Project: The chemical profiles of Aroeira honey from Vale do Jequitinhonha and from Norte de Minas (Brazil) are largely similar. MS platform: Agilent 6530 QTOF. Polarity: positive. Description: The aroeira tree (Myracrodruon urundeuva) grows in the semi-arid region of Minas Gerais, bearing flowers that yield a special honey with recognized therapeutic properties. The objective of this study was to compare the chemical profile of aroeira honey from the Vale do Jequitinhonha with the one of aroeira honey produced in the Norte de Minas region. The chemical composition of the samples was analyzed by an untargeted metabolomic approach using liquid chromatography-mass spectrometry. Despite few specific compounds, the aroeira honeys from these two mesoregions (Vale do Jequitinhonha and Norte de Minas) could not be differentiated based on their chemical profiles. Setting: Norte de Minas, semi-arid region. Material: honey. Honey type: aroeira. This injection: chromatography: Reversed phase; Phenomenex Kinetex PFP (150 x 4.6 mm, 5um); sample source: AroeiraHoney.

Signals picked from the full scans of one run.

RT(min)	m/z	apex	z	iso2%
10.19	205.016	1.0e3	-	-
10.19	137.060	9.9e2	-	-
10.19	271.204	9.4e2	-	-
10.19	381.144	4.1e3	-	-
10.19	335.100	1.9e3	-	-
10.19	353.151	1.1e3	-	-
10.20	495.242	1.7e3	-	-
10.20	245.077	1.3e3	-	-
10.20	273.180	1.1e3	-	-
10.20	209.154	1.0e3	-	-
10.20	330.172	9.6e2	-	-
10.21	394.165	2.1e3	-	-
10.21	289.160	1.4e3	-	-
10.21	287.140	1.3e3	-	-
10.21	265.022	1.1e3	-	-
10.21	233.135	9.8e2	-	-
10.21	402.165	9.6e2	-	-
10.22	201.123	1.5e3	-	-
10.22	241.098	1.4e3	-	-
10.22	111.086	9.8e2	-	-
10.23	244.942	2.3e3	-	-
10.23	388.131	1.3e3	-	-
10.23	150.123	1.3e3	-	-
10.23	234.151	1.1e3	-	-
10.24	161.060	1.5e3	-	-
10.24	382.148	1.4e3	-	-
10.24	293.128	9.7e2	-	-
10.25	197.071	1.6e3	-	-
10.25	252.124	1.4e3	-	-
10.25	137.061	1.1e3	-	-
10.25	216.124	9.3e2	-	-
10.25	198.079	1.6e3	-	-
10.25	164.928	1.2e3	-	-
10.26	211.131	1.5e3	-	-
10.26	351.137	1.3e3	-	-
10.27	135.044	3.7e3	-	-
10.27	159.066	2.7e3	-	-
10.27	325.125	2.4e3	-	-
10.27	297.096	1.7e3	-	-
10.27	338.091	1.6e3	-	-
10.27	135.119	1.3e3	-	-
10.27	160.073	1.1e3	-	-
10.27	323.141	1.0e3	-	-
10.27	369.146	1.0e3	-	-
10.28	123.082	3.8e3	-	-
10.28	121.101	2.0e3	-	-
10.28	109.075	1.5e3	-	-
10.28	309.096	1.5e3	-	-
10.29	149.096	3.3e3	-	-
10.29	123.099	3.1e3	-	-
10.29	165.127	2.1e3	-	-
10.29	315.152	1.9e3	-	-
10.29	147.117	1.9e3	-	-
10.29	416.250	1.8e3	-	-
10.29	189.128	1.5e3	-	-
10.29	439.186	1.3e3	-	-
10.29	475.208	1.1e3	-	-
10.29	127.040	1.0e3	-	-
10.29	311.144	1.0e3	-	-
10.29	447.172	9.9e2	-	-
10.30	261.126	2.1e3	-	-
10.30	161.133	1.2e3	-	-
10.30	125.095	1.1e3	-	-
10.30	273.129	1.1e3	-	-
10.30	167.109	9.7e2	-	-
10.30	105.071	9.5e2	-	-
10.30	185.109	1.1e3	-	-
10.31	317.122	1.5e3	-	-
10.31	327.130	1.0e3	-	-
10.32	303.144	1.2e3	-	-
10.32	273.183	1.0e3	-	-
10.33	226.097	4.2e3	-	-
10.33	367.130	3.6e3	1	-
10.33	227.107	1.5e3	-	-
10.33	348.128	1.5e3	-	-
10.33	265.025	1.4e3	-	-
10.34	196.097	1.7e3	-	-
10.34	137.963	1.3e3	-	-
10.34	261.042	1.1e3	-	-
10.34	124.039	9.9e2	-	-
10.34	402.169	9.7e2	-	-
10.35	361.141	1.6e3	-	-
10.35	265.101	1.2e3	-	-
10.35	137.058	1.1e3	-	-
10.35	194.861	1.1e3	-	-
10.36	477.820	1.2e3	-	-
10.36	289.121	1.1e3	-	-
10.36	435.183	1.0e3	-	-
10.36	279.159	1.2e3	-	-
10.36	414.270	1.1e3	-	-
10.36	243.941	1.0e3	-	-
10.36	122.132	9.9e2	-	-
10.36	241.104	9.9e2	-	-
10.37	315.138	3.1e3	-	-
10.37	123.095	2.9e3	-	-
10.37	100.932	1.5e3	-	-
10.37	251.118	1.3e3	-	-
10.37	134.940	1.1e3	-	-
10.37	204.980	9.6e2	-	-
10.38	129.103	2.0e3	-	-
10.38	163.114	1.2e3	-	-
10.39	137.096	1.8e3	-	-
10.39	181.121	1.3e3	-	-
10.40	189.127	2.6e3	-	-
10.40	119.086	2.2e3	-	-
10.40	111.083	1.0e3	-	-
10.40	252.155	9.4e2	-	-
10.41	356.109	1.7e3	-	-
10.41	207.099	1.5e3	-	-
10.41	288.123	1.5e3	-	-
10.41	165.128	1.5e3	-	-
10.41	135.115	1.2e3	-	-
10.41	131.085	1.2e3	-	-
10.41	152.980	9.5e2	-	-
10.41	120.081	3.4e3	-	-
10.41	147.116	1.8e3	-	-
10.41	402.163	1.5e3	-	-
10.41	185.072	1.3e3	-	-
10.41	285.222	1.1e3	-	-
10.42	219.059	1.5e3	-	-
10.42	261.129	1.4e3	-	-
10.42	139.007	1.2e3	-	-
10.43	520.331	1.7e3	-	-
10.43	503.305	1.7e3	-	-
10.43	321.093	1.1e3	-	-
10.44	439.149	3.2e3	-	-
10.44	371.157	1.6e3	-	-
10.44	312.165	1.4e3	-	-
10.44	124.991	1.3e3	-	-
10.45	229.015	2.1e3	-	-
10.45	287.110	1.8e3	-	-
10.45	211.004	1.4e3	-	-
10.45	223.096	1.3e3	-	-
10.45	388.131	1.2e3	-	-
10.45	508.182	1.1e3	-	-
10.45	350.102	1.0e3	-	-
10.45	263.123	1.0e3	-	-
10.46	393.111	1.2e3	-	-
10.46	201.125	1.2e3	-	-
10.46	179.060	1.2e3	-	-
10.46	273.095	1.1e3	-	-
10.46	123.115	2.7e3	-	-
10.46	167.062	1.3e3	-	-
10.46	343.173	9.4e2	-	-
10.47	195.033	2.6e3	-	-
10.47	353.153	1.3e3	-	-
10.47	235.026	1.1e3	-	-
10.47	233.137	1.0e3	-	-
10.47	121.097	1.0e3	-	-
10.47	291.114	1.0e3	-	-
10.48	200.059	2.2e3	-	-
10.48	138.090	1.6e3	-	-
10.48	365.106	1.4e3	-	-
10.48	148.076	9.8e2	-	-
10.49	391.281	1.0e3	-	-
10.49	139.074	9.8e2	-	-
10.49	211.008	9.5e2	-	-
10.50	539.266	1.3e3	-	-
10.51	167.035	1.1e3	-	-
10.52	209.151	1.9e3	-	-
10.52	303.175	1.5e3	-	-
10.52	245.079	1.3e3	-	-
10.52	249.143	1.2e3	-	-
10.52	126.948	1.0e3	-	-
10.52	105.034	9.8e2	-	-
10.52	249.147	1.3e3	-	-
10.52	369.061	1.2e3	-	-
10.52	377.214	1.1e3	-	-
10.53	197.048	2.2e3	-	-
10.53	199.064	1.6e3	-	-
10.53	153.138	1.1e3	-	-
10.54	186.147	1.4e3	-	-
10.54	303.180	1.4e3	-	-
10.54	318.162	1.4e3	-	-
10.54	125.096	1.2e3	-	-
10.54	409.211	1.0e3	-	-
10.54	135.077	9.6e2	-	-
10.55	179.142	2.7e3	-	-
10.55	116.931	1.1e3	-	-
10.56	128.949	1.5e3	-	-
10.56	283.105	1.3e3	-	-
10.56	369.146	1.1e3	-	-
10.57	173.081	2.6e3	-	-
10.57	478.205	1.7e3	-	-
10.57	150.110	1.0e3	-	-
10.57	477.202	2.9e3	-	-
10.57	427.149	2.0e3	-	-
10.57	283.109	1.7e3	-	-
10.57	111.043	1.3e3	-	-
10.57	155.068	1.3e3	-	-
10.57	501.184	1.2e3	-	-
10.57	361.110	1.1e3	-	-
10.57	281.092	1.0e3	-	-
10.58	217.106	2.2e3	-	-
10.58	210.126	1.4e3	-	-
10.60	339.134	3.9e3	-	-
10.60	111.091	1.2e3	-	-
10.60	287.140	1.2e3	-	-
10.61	165.055	1.4e3	-	-
10.61	340.132	1.2e3	-	-
